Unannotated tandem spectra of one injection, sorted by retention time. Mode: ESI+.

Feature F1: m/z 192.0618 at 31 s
Peak m/z   Intensity
82.014     44
86.993     42
100.025    174
105.004    76
110.009    133
128.019    999
146.030    95

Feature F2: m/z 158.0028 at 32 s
Peak m/z   Intensity
78.998     288
97.008     508
106.992    999
125.002    923

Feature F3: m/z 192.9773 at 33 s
Peak m/z   Intensity
100.025    70
101.025    132
106.004    61
107.960    433
110.009    41
111.010    102
128.019    362
129.020    999
133.927    48
147.031    109
151.937    104
151.950    113
169.960    46
192.977    537

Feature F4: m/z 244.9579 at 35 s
Peak m/z   Intensity
80.948     999
82.945     999
124.898    57
126.895    202
128.019    92
198.926    147
216.937    101
221.942    122

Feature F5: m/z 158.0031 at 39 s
Peak m/z   Intensity
78.998     218
84.960     48
97.008     567
102.092    45
106.992    922
123.117    68
125.003    999
158.003    32

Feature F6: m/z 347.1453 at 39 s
Peak m/z   Intensity
80.948     930
82.945     225
84.081     38
124.897    101
126.895    142
129.102    33
164.921    532
186.100    55
200.115    41
209.092    34
227.102    44
278.901    139
303.118    233
347.144    999

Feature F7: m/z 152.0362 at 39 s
Peak m/z   Intensity
82.014     31
83.015     102
86.993     42
87.994     99
100.025    153
101.025    492
105.004    103
106.004    269
108.081    41
111.010    126
119.036    81
128.019    193
129.020    999
147.031    97

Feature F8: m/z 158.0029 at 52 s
Peak m/z   Intensity
78.998     209
84.960     49
97.008     544
102.092    31
106.992    899
123.117    37
125.003    999
158.003    32

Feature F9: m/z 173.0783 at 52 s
Peak m/z   Intensity
86.097     120
88.969     95
90.948     81
105.935    211
113.964    86
122.019    151
123.946    205
128.951    612
132.004    72
146.961    318
149.940    148
149.961    68
150.014    198
173.078    999

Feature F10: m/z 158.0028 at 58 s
Peak m/z   Intensity
78.998     195
97.008     561
98.060     37
106.992    879
112.076    30
125.003    999
158.003    30

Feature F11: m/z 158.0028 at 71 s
Peak m/z   Intensity
78.998     196
97.008     541
98.061     33
106.992    881
125.003    999
158.003    34

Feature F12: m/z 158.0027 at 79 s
Peak m/z   Intensity
78.998     218
97.008     574
98.060     38
106.992    902
111.969    30
116.071    35
125.003    999

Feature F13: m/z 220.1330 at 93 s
Peak m/z   Intensity
84.045     14
86.060     19
86.097     17
88.076     16
106.086    19
111.044    19
122.097    35
128.070    21
132.102    29
160.111    16
170.080    17
174.128    38
202.123    43
220.132    999

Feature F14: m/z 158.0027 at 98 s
Peak m/z   Intensity
76.040     36
78.998     195
83.086     41
97.008     555
98.061     65
98.068     34
106.992    886
111.969    44
117.039    51
125.003    999
126.044    180
140.071    31
158.003    32

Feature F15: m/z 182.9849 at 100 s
Peak m/z   Intensity
90.948     77
95.086     40
113.964    999
123.081    49
124.076    48
131.974    324
137.096    43
141.959    169
159.969    131
165.101    31

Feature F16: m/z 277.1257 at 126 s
Peak m/z   Intensity
123.081    35
259.115    999
277.124    804

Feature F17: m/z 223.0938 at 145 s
Peak m/z   Intensity
91.055     48
92.058     52
99.044     35
120.081    999
125.021    149
163.111    35
163.132    42
166.086    515
177.102    191
178.086    33
205.099    47
205.138    98
223.093    911

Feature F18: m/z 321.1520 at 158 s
Peak m/z   Intensity
303.141    999
321.150    598

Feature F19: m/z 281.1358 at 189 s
Peak m/z   Intensity
123.042    111
123.081    27
124.076    38
125.021    160
179.104    327
219.135    29
223.094    699
235.093    244
236.128    37
249.124    26
263.090    50
263.141    98
264.121    60
281.138    999

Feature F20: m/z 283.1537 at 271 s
Peak m/z   Intensity
95.086     355
97.065     381
109.065    308
121.101    295
123.081    483
125.060    923
135.117    999
137.096    280
159.117    264
165.091    459
181.122    314
225.111    292
265.143    295
283.152    683

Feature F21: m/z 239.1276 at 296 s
Peak m/z   Intensity
109.065    425
111.044    999
111.081    502
113.060    536
133.101    414
151.112    421
161.096    537
175.112    808
179.107    629
181.086    428
193.122    654
203.107    520
221.117    769
239.126    747

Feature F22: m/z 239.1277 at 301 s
Peak m/z   Intensity
99.044     573
109.065    626
111.044    893
111.081    508
123.081    583
133.101    555
161.096    657
175.112    910
179.107    889
181.086    520
193.122    719
203.107    577
221.117    999
239.126    890

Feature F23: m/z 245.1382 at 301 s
Peak m/z   Intensity
97.102     793
107.086    600
121.101    607
123.081    537
125.096    999
149.096    693
163.112    546
169.086    573
170.089    508
177.091    668
181.122    849
189.112    607
227.127    530
245.137    692

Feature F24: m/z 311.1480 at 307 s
Peak m/z   Intensity
97.065     155
107.086    115
109.065    127
111.044    111
123.081    259
125.060    152
165.091    143
209.117    220
223.131    129
237.112    161
251.126    116
275.128    121
293.141    173
311.147    999

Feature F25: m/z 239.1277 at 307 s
Peak m/z   Intensity
109.065    451
119.086    464
133.101    663
149.023    863
151.112    462
161.096    755
163.075    492
175.112    689
179.107    999
181.086    550
193.122    553
203.107    470
221.117    950
239.126    860

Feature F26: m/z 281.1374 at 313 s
Peak m/z   Intensity
97.065     90
109.065    126
123.081    123
137.060    89
175.112    109
193.122    94
203.107    84
217.122    109
219.136    80
221.116    71
235.132    105
245.116    75
263.128    146
281.136    999

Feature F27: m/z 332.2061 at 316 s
Peak m/z   Intensity
93.070     121
97.065     129
109.065    433
111.081    430
113.060    351
123.081    212
131.070    123
153.091    150
169.086    999
171.102    286
237.112    136
251.164    107
279.160    182
297.170    175

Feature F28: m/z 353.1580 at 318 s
Peak m/z   Intensity
95.086     67
97.065     94
107.086    58
109.065    92
123.081    126
133.101    56
135.080    58
139.076    59
289.143    89
291.157    67
293.136    65
317.139    68
335.148    145
353.157    999

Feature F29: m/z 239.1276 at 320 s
Peak m/z   Intensity
109.065    589
119.086    442
123.081    515
133.101    536
135.081    402
137.096    473
161.096    591
175.112    670
179.107    999
181.086    834
193.122    579
203.107    444
221.117    700
239.126    683

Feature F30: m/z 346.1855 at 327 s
Peak m/z   Intensity
97.065     351
109.065    612
111.081    325
113.060    297
123.081    619
125.060    365
165.091    711
169.086    999
225.112    262
251.127    309
269.138    427
283.154    282
311.149    374
329.160    269

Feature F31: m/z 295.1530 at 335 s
Peak m/z   Intensity
97.065     124
109.065    124
123.081    173
125.021    192
125.060    112
175.112    112
191.105    135
217.122    106
231.138    126
235.095    150
235.131    202
259.133    126
277.144    183
295.152    999

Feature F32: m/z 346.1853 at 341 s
Peak m/z   Intensity
97.065     520
109.065    549
111.081    413
113.060    446
123.081    999
125.060    456
165.091    583
169.086    819
183.102    470
251.127    505
265.144    398
269.138    408
293.174    431
311.149    610

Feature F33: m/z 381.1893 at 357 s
Peak m/z   Intensity
81.071     70
97.065     67
107.086    74
109.065    71
121.101    67
123.081    126
133.101    53
153.091    55
237.109    59
293.171    78
321.168    138
345.169    72
363.180    102
381.188    999

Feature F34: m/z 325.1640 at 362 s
Peak m/z   Intensity
95.086     301
97.065     460
107.086    273
109.065    396
111.081    255
121.101    369
123.081    680
137.096    272
139.075    252
151.075    292
159.117    270
165.091    306
307.153    339
325.162    999

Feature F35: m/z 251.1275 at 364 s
Peak m/z   Intensity
107.086    124
121.101    182
123.081    172
123.117    150
139.112    135
149.096    166
153.055    152
163.112    122
167.107    842
191.107    132
209.117    233
233.117    131
233.153    136
251.126    999

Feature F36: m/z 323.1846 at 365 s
Peak m/z   Intensity
97.065     168
107.086    146
109.065    180
119.086    133
123.081    244
133.101    132
137.096    137
161.096    134
235.132    155
263.126    155
287.164    127
305.138    192
305.174    187
323.184    999

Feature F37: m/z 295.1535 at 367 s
Peak m/z   Intensity
97.065     149
107.086    132
109.065    198
121.101    121
123.081    370
125.060    120
133.101    136
175.112    142
217.122    122
231.138    152
235.132    168
259.133    122
277.143    195
295.152    999

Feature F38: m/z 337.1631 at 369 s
Peak m/z   Intensity
107.086    60
109.065    103
123.081    148
151.075    94
165.091    66
231.137    72
249.147    89
273.149    79
277.142    66
291.158    64
301.143    69
319.153    153
319.246    76
337.162    999

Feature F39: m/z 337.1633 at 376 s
Peak m/z   Intensity
97.065     64
101.060    93
109.065    105
121.101    62
123.081    128
151.075    100
165.091    73
169.086    87
231.137    65
249.147    83
277.142    76
301.143    63
319.153    143
337.162    999

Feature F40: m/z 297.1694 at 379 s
Peak m/z   Intensity
95.086     294
97.065     348
107.086    317
109.065    367
111.081    296
123.081    751
137.096    384
139.075    999
201.127    300
233.153    382
251.164    340
261.148    397
279.159    413
297.168    613

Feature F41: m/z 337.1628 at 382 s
Peak m/z   Intensity
97.065     73
101.060    93
109.065    88
121.101    68
123.081    153
151.075    71
169.086    65
249.147    88
273.149    66
277.142    78
279.157    97
319.153    144
319.190    62
337.162    999

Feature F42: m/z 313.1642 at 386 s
Peak m/z   Intensity
95.086     431
97.065     881
107.086    433
109.065    957
109.101    376
111.081    397
113.060    365
121.101    401
123.081    786
125.060    375
137.096    350
153.091    364
169.086    999
313.162    612

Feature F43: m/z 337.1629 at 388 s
Peak m/z   Intensity
97.065     71
107.086    81
109.065    102
123.081    152
151.075    65
169.086    68
249.147    65
273.149    63
277.141    121
279.157    66
291.159    61
319.153    150
319.190    64
337.162    999

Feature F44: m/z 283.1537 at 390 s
Peak m/z   Intensity
95.086     559
97.065     788
107.086    556
109.065    581
123.081    827
137.096    926
139.075    999
159.117    537
179.106    552
185.081    532
219.138    490
225.112    768
265.142    518
283.151    669

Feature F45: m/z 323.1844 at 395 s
Peak m/z   Intensity
95.086     97
97.065     114
107.086    100
109.065    135
121.101    100
123.081    175
137.096    102
149.096    87
179.106    93
235.132    127
263.125    166
265.142    169
305.174    172
323.183    999

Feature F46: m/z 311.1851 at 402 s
Peak m/z   Intensity
95.086     345
97.065     448
107.086    380
109.065    380
119.086    323
121.101    430
123.081    999
137.096    355
139.075    350
149.096    326
209.117    546
237.112    365
293.175    351
311.182    523

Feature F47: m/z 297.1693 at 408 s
Peak m/z   Intensity
95.086     421
107.086    495
109.065    422
109.101    418
111.044    448
121.101    456
123.081    999
135.080    676
137.096    456
233.154    412
251.164    453
261.148    457
279.159    500
297.167    594

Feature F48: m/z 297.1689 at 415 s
Peak m/z   Intensity
95.086     528
97.065     460
107.086    603
109.065    601
109.101    454
121.101    574
123.081    999
135.080    505
137.096    555
233.153    459
251.164    499
261.149    594
279.159    584
297.168    815

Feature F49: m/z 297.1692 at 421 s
Peak m/z   Intensity
95.086     459
107.086    481
109.065    478
109.101    421
121.101    482
123.081    999
135.117    427
137.096    541
139.075    419
159.117    417
181.086    633
261.149    563
279.159    544
297.168    824

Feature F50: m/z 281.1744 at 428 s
Peak m/z   Intensity
95.086     218
107.086    223
109.065    262
109.101    230
121.101    294
123.081    999
137.096    334
175.112    219
183.102    274
193.122    565
235.133    225
245.153    321
263.164    308
281.173    518

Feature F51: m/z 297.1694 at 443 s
Peak m/z   Intensity
95.086     631
97.065     883
107.086    579
109.065    515
109.101    879
119.086    464
121.101    626
123.081    999
137.096    574
159.117    482
169.086    451
261.149    456
279.159    494
297.168    596

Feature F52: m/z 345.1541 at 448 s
Peak m/z   Intensity
83.050     140
95.086     115
97.065     146
107.086    106
109.101    135
111.044    256
115.076    77
121.101    82
123.081    103
127.075    97
129.054    77
155.070    999
173.081    700
217.107    348

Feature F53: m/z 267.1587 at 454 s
Peak m/z   Intensity
95.086     476
107.086    443
109.065    653
109.101    409
119.086    410
121.101    569
123.081    999
163.112    410
169.086    690
189.127    389
221.153    388
231.138    584
249.149    590
267.156    546

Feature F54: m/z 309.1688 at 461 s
Peak m/z   Intensity
95.086     222
97.065     262
107.086    205
109.065    252
109.101    234
119.086    153
121.101    276
123.081    510
137.096    202
155.107    232
249.147    157
291.159    226
291.195    169
309.167    999

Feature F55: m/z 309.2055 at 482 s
Peak m/z   Intensity
95.086     325
97.065     305
107.086    308
109.065    311
109.101    363
119.086    274
121.101    406
123.081    999
137.096    300
155.107    281
181.086    294
249.147    305
291.195    298
309.204    886

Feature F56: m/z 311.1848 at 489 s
Peak m/z   Intensity
95.086     719
97.065     717
107.086    598
109.101    747
111.081    470
115.076    588
121.101    669
123.081    999
123.117    431
137.096    528
209.117    730
237.112    571
275.201    453
311.183    746

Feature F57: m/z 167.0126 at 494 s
Peak m/z   Intensity
84.960     999
102.971    235
107.086    35
120.981    129
125.986    59
143.997    76
149.023    132

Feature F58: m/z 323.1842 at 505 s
Peak m/z   Intensity
95.086     190
97.065     139
107.086    215
109.065    171
109.101    209
119.086    185
121.101    247
123.081    430
133.101    152
137.096    172
287.201    145
305.174    189
305.211    126
323.183    999

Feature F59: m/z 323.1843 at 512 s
Peak m/z   Intensity
95.086     161
97.065     111
107.086    160
109.065    124
109.101    161
119.086    122
121.101    180
123.081    336
133.101    115
137.096    133
263.163    121
305.175    108
305.211    117
323.183    999

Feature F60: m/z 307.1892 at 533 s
Peak m/z   Intensity
81.070     103
95.086     116
107.086    111
109.065    116
109.101    124
119.086    107
121.101    151
123.081    232
123.117    115
133.101    85
137.096    135
179.107    137
289.179    128
307.188    999

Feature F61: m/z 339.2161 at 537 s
Peak m/z   Intensity
81.070     133
95.086     265
107.086    190
109.065    136
109.101    322
119.086    166
121.101    409
123.081    999
137.096    183
149.132    172
183.102    218
303.195    194
321.205    147
339.214    562

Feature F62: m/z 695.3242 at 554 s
Peak m/z   Intensity
95.086     8
109.065    12
123.081    8
149.024    9
171.065    11
347.094    12
533.272    249
695.321    999

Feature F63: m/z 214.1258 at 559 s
Peak m/z   Intensity
102.001    999
214.126    459

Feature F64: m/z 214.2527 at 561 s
Peak m/z   Intensity
102.001    999
214.253    273

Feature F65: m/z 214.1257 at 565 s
Peak m/z   Intensity
102.001    999
214.126    476

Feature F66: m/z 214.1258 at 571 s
Peak m/z   Intensity
102.001    999
214.126    432

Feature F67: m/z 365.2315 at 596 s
Peak m/z   Intensity
81.070     228
95.086     322
97.065     218
107.086    313
109.065    290
109.101    474
119.086    261
121.101    458
123.081    712
123.117    268
135.117    210
137.096    293
169.086    228
365.229    999

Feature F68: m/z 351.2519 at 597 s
Peak m/z   Intensity
81.070     315
95.086     519
107.086    374
109.101    665
119.086    289
121.101    549
123.081    814
123.117    342
133.101    295
137.096    332
161.132    315
289.250    418
333.242    293
351.251    999

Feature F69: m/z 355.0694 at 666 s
Peak m/z   Intensity
81.070     40
91.058     999
93.037     34
95.086     42
109.101    49
114.074    169
121.101    40
123.081    35
266.999    35
268.978    286
285.010    850
303.020    205
355.070    703

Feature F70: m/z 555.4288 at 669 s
Peak m/z   Intensity
91.058     672
223.064    598
224.064    385
225.043    402
226.043    230
255.232    288
256.235    371
285.009    430
286.010    422
299.061    352
300.062    392
355.070    506
356.070    999
372.102    291

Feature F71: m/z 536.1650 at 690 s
Peak m/z   Intensity
91.058     122
149.045    200
167.055    250
221.084    35
223.063    41
225.043    50
239.095    78
281.051    155
283.030    75
299.061    999
344.976    147
359.028    88
415.036    125
503.107    30

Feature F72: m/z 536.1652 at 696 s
Peak m/z   Intensity
91.058     131
149.045    197
167.055    257
221.084    35
223.063    43
225.043    56
239.095    77
281.051    149
283.030    80
299.061    999
344.976    162
359.028    78
415.036    113
503.107    35

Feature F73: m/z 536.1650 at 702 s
Peak m/z   Intensity
91.058     115
149.045    178
167.055    237
221.084    32
223.063    51
225.043    56
239.095    88
281.051    150
283.030    71
299.062    999
344.976    157
359.028    79
415.037    127
503.107    32

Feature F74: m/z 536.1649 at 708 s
Peak m/z   Intensity
91.058     124
149.045    176
167.055    261
221.084    46
223.064    41
239.094    77
281.051    148
283.030    78
299.062    999
344.977    150
359.028    89
415.037    121
503.107    37

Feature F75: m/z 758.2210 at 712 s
Peak m/z   Intensity
91.058     343
149.045    240
167.055    314
221.084    103
225.043    203
239.095    241
281.051    155
285.010    96
299.062    999
344.976    149
355.070    133
359.028    358
415.036    124
429.089    103

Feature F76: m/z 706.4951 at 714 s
Peak m/z   Intensity
91.056     101
287.007    66
301.059    81
327.078    138
357.068    106
358.068    50
359.066    43
361.027    70
383.140    309
439.203    535
495.266    999
551.328    503
607.391    493
663.453    282

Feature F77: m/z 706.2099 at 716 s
Peak m/z   Intensity
91.058     69
301.059    30
327.078    149
357.067    42
361.027    32
383.141    333
439.203    583
495.266    999
551.328    447
607.391    414
663.453    227

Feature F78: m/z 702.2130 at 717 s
Peak m/z   Intensity
91.058     779
114.074    109
149.045    145
167.055    224
223.063    475
225.043    358
268.978    170
285.009    618
299.061    728
355.070    999
359.028    708
371.101    257
373.080    114
429.088    297

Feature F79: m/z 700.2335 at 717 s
Peak m/z   Intensity
91.058     690
104.107    183
167.056    151
223.064    288
225.043    257
268.978    174
285.009    626
299.061    739
303.020    122
355.070    999
359.028    512
371.101    265
373.080    115
429.089    188

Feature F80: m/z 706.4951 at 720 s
Peak m/z   Intensity
327.078    151
383.140    314
439.203    554
495.266    999
551.328    528
607.391    521
663.453    282

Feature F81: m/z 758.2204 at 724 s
Peak m/z   Intensity
91.058     329
149.045    243
167.055    316
221.084    115
225.043    208
239.095    232
281.051    145
285.009    101
299.062    999
344.976    157
355.070    118
359.028    356
415.036    131
429.089    100

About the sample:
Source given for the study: environmental samples
Acquired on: Q Exactive
Preparation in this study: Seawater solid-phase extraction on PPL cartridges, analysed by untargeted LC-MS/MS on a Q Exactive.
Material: coastal sea water DOM
Extract: PPL solid-phase extraction
Study: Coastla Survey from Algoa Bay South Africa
